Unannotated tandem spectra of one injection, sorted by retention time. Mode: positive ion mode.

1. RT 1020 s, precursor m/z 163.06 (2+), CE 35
84.900 [4] 96.954 [5] 102.835 [5] 114.985 [7]
116.975 [90] 126.919 [14] 134.837 [26] 144.920 [100]

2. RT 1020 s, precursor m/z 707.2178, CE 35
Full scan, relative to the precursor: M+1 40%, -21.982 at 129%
365.198 [100] 466.429 [3] 536.308 [4] 544.803 [4]

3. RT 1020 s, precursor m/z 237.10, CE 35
138.994 [2] 146.983 [2] 148.892 [3] 160.988 [3]
163.032 [8] 170.931 [2] 173.092 [7] 175.105 [3]
177.050 [13] 178.819 [4] 180.981 [5] 191.090 [24]
193.071 [12] 194.113 [2] 195.039 [7] 200.974 [14]
206.986 [5] 208.983 [9] 218.968 [100]

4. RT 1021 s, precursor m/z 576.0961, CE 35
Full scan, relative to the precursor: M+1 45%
233.808 [4] 240.168 [2] 291.312 [5] 294.153 [24]
323.812 [15] 378.031 [13] 396.028 [85] 404.857 [7]
413.876 [66] 425.075 [3] 429.254 [6] 451.213 [7]
456.068 [61] 474.060 [3] 486.012 [100] 497.266 [9]
514.364 [3] 518.049 [13] 546.316 [6] 557.968 [84]

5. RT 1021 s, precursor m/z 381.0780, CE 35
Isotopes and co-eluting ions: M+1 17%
177.217 [3] 195.251 [6] 200.961 [8] 219.066 [22]
220.182 [3] 241.052 [5] 245.286 [4] 257.208 [3]
260.122 [3] 273.124 [7] 290.338 [100] 291.154 [50]
307.224 [3] 309.291 [12] 311.835 [8] 327.300 [7]
335.174 [11] 345.078 [16] 353.262 [3] 358.058 [6]
362.327 [15] 363.011 [34] 364.144 [2]

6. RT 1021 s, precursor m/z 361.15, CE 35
162.903 [2] 179.974 [5] 181.097 [3] 182.234 [3]
199.090 [9] 213.079 [2] 217.029 [3] 228.253 [3]
249.023 [2] 261.029 [3] 271.120 [10] 272.952 [4]
277.285 [3] 279.090 [3] 280.225 [4] 287.259 [5]
290.142 [4] 296.990 [6] 299.133 [3] 307.140 [13]
308.008 [12] 313.252 [5] 315.210 [4] 325.236 [59]
325.976 [100] 332.383 [5] 333.320 [7] 342.253 [16]
343.242 [86] 343.982 [48] 351.899 [4]

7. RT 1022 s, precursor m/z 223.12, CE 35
139.114 [2] 141.044 [2] 146.835 [2] 148.988 [2]
156.137 [2] 158.936 [3] 161.076 [3] 162.958 [15]
169.030 [5] 176.975 [59] 178.967 [3] 180.889 [5]
186.968 [27] 193.036 [4] 195.091 [10] 204.972 [100]
206.897 [5]

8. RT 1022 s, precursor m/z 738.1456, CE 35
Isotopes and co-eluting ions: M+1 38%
275.943 [13] 335.047 [8] 396.155 [31] 413.850 [24]
455.425 [28] 456.172 [67] 467.740 [13] 558.030 [47]
567.127 [53] 575.706 [61] 618.115 [26] 621.458 [22]
629.525 [8] 648.222 [18] 660.028 [32] 672.275 [8]
720.224 [100]

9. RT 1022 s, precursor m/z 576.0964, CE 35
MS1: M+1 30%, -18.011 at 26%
216.047 [5] 234.113 [3] 263.081 [4] 275.736 [2]
294.056 [23] 306.009 [4] 324.009 [14] 329.724 [2]
395.198 [4] 396.041 [49] 413.987 [43] 429.136 [2]
456.122 [59] 468.090 [9] 486.133 [100] 498.358 [2]
516.166 [7] 519.149 [15] 528.221 [7] 540.055 [2]
557.435 [20] 558.129 [13]

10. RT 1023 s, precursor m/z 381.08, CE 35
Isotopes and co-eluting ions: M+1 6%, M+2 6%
144.810 [4] 177.008 [8] 200.971 [58] 205.162 [2]
219.091 [100] 232.853 [4] 251.181 [5] 255.149 [19]
273.211 [4] 291.175 [46] 297.028 [2] 298.673 [19]
300.278 [2] 301.184 [5] 302.092 [10] 303.105 [9]
306.362 [3] 311.829 [16] 314.061 [10] 321.318 [14]
322.096 [5] 327.342 [5] 332.230 [2] 335.133 [15]
336.367 [4] 338.906 [2] 344.071 [9] 345.251 [6]
362.242 [17] 363.228 [79] 372.227 [6]

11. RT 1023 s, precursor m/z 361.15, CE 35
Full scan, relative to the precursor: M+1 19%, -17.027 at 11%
162.839 [5] 179.927 [2] 180.977 [5] 186.137 [3]
228.251 [5] 246.158 [4] 258.930 [3] 259.944 [3]
271.235 [2] 278.109 [3] 279.160 [2] 290.237 [3]
295.066 [3] 297.081 [4] 299.268 [3] 301.044 [5]
307.171 [7] 307.993 [4] 315.177 [7] 316.260 [4]
325.170 [33] 325.915 [100] 332.958 [3] 340.701 [2]
342.280 [9] 343.199 [63] 344.054 [71]

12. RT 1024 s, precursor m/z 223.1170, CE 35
96.924 [8] 139.020 [2] 158.992 [6] 163.017 [14]
169.064 [10] 176.968 [51] 181.065 [2] 186.798 [28]
193.104 [4] 195.144 [4] 202.081 [2] 204.993 [100]
207.087 [5]

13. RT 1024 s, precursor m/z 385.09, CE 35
223.108 [5] 246.893 [3] 258.978 [13] 265.049 [4]
277.035 [31] 289.172 [3] 291.254 [2] 294.306 [10]
295.059 [61] 301.238 [2] 307.181 [8] 318.978 [2]
325.104 [55] 331.149 [3] 337.046 [5] 339.090 [3]
349.090 [39] 356.877 [2] 367.137 [100]

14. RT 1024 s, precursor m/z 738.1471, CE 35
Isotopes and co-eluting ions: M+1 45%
275.910 [6] 294.088 [6] 395.973 [17] 414.098 [7]
431.485 [22] 438.363 [4] 456.111 [100] 486.322 [3]
513.121 [31] 558.220 [12] 566.677 [53] 575.957 [43]
615.212 [6] 619.198 [16] 648.440 [39] 691.328 [5]
720.070 [21]

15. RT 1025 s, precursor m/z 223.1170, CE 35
96.970 [5] 158.909 [7] 162.831 [11] 168.916 [6]
177.003 [54] 178.921 [5] 181.087 [4] 187.004 [32]
192.990 [6] 195.064 [11] 204.946 [100] 206.964 [3]

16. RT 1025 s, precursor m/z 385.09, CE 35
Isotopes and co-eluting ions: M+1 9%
220.892 [2] 258.893 [8] 264.871 [6] 277.024 [43]
294.928 [83] 307.031 [9] 312.750 [2] 325.028 [50]
331.197 [7] 337.079 [9] 348.921 [41] 366.973 [100]

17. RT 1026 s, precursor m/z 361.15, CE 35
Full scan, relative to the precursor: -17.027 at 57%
145.953 [3] 164.051 [2] 181.022 [3] 193.136 [2]
198.191 [7] 198.945 [11] 202.900 [3] 227.950 [4]
271.119 [14] 289.191 [6] 290.067 [14] 297.174 [4]
300.319 [3] 301.048 [4] 303.196 [2] 307.225 [11]
308.038 [4] 313.083 [4] 315.208 [7] 319.214 [3]
325.032 [35] 325.953 [100] 331.235 [6] 333.251 [8]
342.079 [15] 343.192 [85] 343.936 [63] 351.755 [4]

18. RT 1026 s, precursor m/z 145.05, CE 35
84.933 [3] 98.876 [17] 126.884 [100]

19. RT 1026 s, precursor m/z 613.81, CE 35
271.132 [5] 272.030 [24] 290.246 [7] 345.255 [15]
442.048 [25] 443.277 [100] 451.234 [6] 480.742 [13]
523.341 [43] 553.120 [12] 574.917 [10] 577.058 [30]
578.196 [7] 582.465 [11] 595.854 [10]

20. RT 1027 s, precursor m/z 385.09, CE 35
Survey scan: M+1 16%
204.979 [2] 223.105 [2] 259.061 [9] 264.941 [6]
276.975 [31] 288.901 [2] 295.010 [75] 300.935 [5]
306.893 [7] 318.967 [3] 325.050 [61] 336.836 [10]
348.975 [38] 367.070 [100] 367.844 [4]

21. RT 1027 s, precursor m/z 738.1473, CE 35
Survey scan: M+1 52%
252.957 [10] 329.744 [3] 395.990 [100] 397.031 [4]
402.278 [19] 439.358 [7] 456.119 [31] 456.738 [17]
486.308 [6] 499.153 [23] 558.300 [49] 567.215 [28]
576.092 [45] 648.047 [18] 707.925 [5] 720.435 [46]

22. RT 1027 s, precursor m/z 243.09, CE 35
138.912 [3] 165.016 [6] 177.081 [2] 179.015 [3]
183.105 [4] 195.029 [6] 197.034 [11] 201.132 [2]
207.090 [22] 215.049 [9] 225.123 [100]

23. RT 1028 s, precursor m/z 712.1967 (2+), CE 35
306.851 [5] 324.938 [10] 334.104 [2] 343.297 [5]
347.665 [3] 370.000 [19] 383.858 [4] 397.198 [4]
429.265 [3] 541.118 [100] 542.064 [8] 608.465 [7]
619.315 [7] 739.224 [35] 1179.890 [3]

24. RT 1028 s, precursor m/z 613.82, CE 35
433.174 [12] 443.256 [100] 451.189 [13] 452.230 [9]
523.337 [9] 524.128 [9] 596.281 [8]

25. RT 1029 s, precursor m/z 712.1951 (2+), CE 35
279.136 [4] 289.260 [3] 306.711 [2] 323.812 [2]
366.240 [3] 367.130 [3] 369.513 [9] 370.218 [14]
451.173 [7] 459.439 [5] 496.513 [2] 502.186 [2]
540.702 [68] 541.330 [100] 558.949 [9] 576.971 [3]
619.150 [3] 678.914 [11] 693.418 [5] 738.992 [39]

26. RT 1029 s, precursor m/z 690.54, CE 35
347.229 [38] 366.246 [71] 383.211 [28] 422.280 [18]
510.257 [41] 528.462 [63] 540.698 [28] 558.367 [49]
646.292 [23] 672.393 [100]

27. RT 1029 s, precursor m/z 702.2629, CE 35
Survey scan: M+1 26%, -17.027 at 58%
353.358 [10] 375.300 [13] 420.383 [45] 458.082 [50]
463.401 [14] 532.024 [100] 601.067 [58] 684.484 [13]
686.478 [29]

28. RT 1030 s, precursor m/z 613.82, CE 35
271.713 [4] 362.155 [22] 397.112 [5] 398.020 [3]
432.890 [26] 434.129 [6] 442.059 [38] 443.182 [100]
452.197 [4] 494.316 [3] 523.028 [9] 523.737 [15]
558.901 [5] 583.559 [8] 595.257 [18] 596.330 [4]

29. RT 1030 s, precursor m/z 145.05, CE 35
84.892 [4] 98.928 [14] 126.903 [100]

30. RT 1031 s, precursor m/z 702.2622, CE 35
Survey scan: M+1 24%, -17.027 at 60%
581.868 [100] 644.450 [41]

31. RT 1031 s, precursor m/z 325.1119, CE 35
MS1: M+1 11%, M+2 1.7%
163.832 [2] 208.920 [2] 212.239 [2] 213.091 [3]
233.032 [3] 259.920 [2] 268.208 [27] 269.144 [100]
270.229 [14] 271.758 [4] 284.188 [2] 290.161 [19]
308.082 [17]

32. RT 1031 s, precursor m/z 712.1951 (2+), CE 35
271.067 [2] 282.881 [9] 289.061 [3] 325.057 [7]
370.170 [52] 387.205 [5] 493.412 [6] 540.253 [21]
541.177 [100] 544.489 [3] 575.399 [7] 586.038 [3]
648.921 [2] 674.863 [5] 739.096 [23]

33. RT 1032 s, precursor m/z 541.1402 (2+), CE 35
162.834 [3] 271.105 [2] 279.986 [6] 289.004 [26]
324.755 [8] 342.811 [2] 361.430 [3] 370.077 [100]
397.009 [5] 451.146 [6] 459.985 [2] 517.075 [6]
523.126 [4] 577.164 [9] 618.964 [3] 678.964 [8]
738.425 [8] 739.176 [99]

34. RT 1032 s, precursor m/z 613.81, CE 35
264.965 [3] 272.062 [9] 307.705 [5] 326.279 [5]
342.712 [8] 412.320 [4] 433.115 [22] 442.177 [7]
443.115 [100] 450.921 [9] 523.087 [13] 523.916 [6]
577.145 [20] 594.351 [13] 595.197 [13] 595.973 [10]
597.459 [6]

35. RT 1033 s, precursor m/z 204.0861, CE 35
84.026 [7] 95.861 [14] 97.028 [3] 113.988 [65]
125.929 [47] 126.966 [9] 138.040 [22] 144.004 [59]
145.005 [16] 149.988 [5] 155.891 [21] 161.980 [8]
167.997 [100] 186.101 [68] 187.068 [8]

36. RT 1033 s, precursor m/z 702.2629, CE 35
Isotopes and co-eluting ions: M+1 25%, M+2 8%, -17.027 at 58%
246.093 [40] 275.020 [24] 459.447 [19] 581.145 [86]
640.254 [26] 659.290 [49] 684.020 [100]

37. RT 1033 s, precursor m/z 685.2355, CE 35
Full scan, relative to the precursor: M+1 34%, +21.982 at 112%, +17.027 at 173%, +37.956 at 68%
325.290 [36] 342.714 [22] 353.036 [21] 428.917 [13]
438.300 [41] 444.829 [22] 450.291 [55] 463.136 [11]
504.253 [32] 571.216 [100] 580.747 [14] 587.427 [13]
595.113 [38] 648.771 [29] 649.525 [13] 665.705 [15]
666.618 [19] 667.358 [57]

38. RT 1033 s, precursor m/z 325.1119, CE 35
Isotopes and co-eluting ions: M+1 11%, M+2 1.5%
163.004 [2] 163.961 [3] 193.125 [2] 213.120 [2]
224.007 [3] 229.284 [3] 251.136 [3] 254.152 [4]
259.050 [2] 259.752 [5] 268.195 [23] 269.230 [100]
270.232 [15] 272.068 [7] 280.011 [3] 289.900 [27]
290.879 [3] 308.191 [24]

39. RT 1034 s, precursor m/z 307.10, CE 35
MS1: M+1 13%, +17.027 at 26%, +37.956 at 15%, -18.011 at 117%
117.000 [2] 126.960 [3] 144.852 [6] 162.979 [7]
170.937 [3] 180.895 [3] 198.818 [5] 204.992 [3]
207.095 [3] 210.876 [4] 217.012 [4] 218.940 [3]
225.024 [4] 229.026 [8] 233.193 [2] 240.965 [8]
243.009 [9] 247.163 [5] 253.071 [9] 259.199 [5]
261.018 [24] 271.060 [29] 277.069 [3] 278.924 [6]
289.083 [100]

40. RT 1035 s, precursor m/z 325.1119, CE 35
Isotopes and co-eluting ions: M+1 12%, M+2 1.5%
126.990 [8] 134.970 [3] 144.869 [9] 162.904 [16]
216.863 [4] 222.833 [2] 228.974 [5] 240.953 [8]
247.063 [6] 253.004 [7] 258.816 [19] 268.170 [52]
269.133 [16] 271.046 [26] 288.838 [100] 295.005 [2]
307.147 [28]

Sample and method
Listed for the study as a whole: food metagenome, blank sample
Instrument: LTQ-FT (Thermo Fisher Scientific)
Run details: organism: food metagenome; food: Lactic acid bacteria beverages
Data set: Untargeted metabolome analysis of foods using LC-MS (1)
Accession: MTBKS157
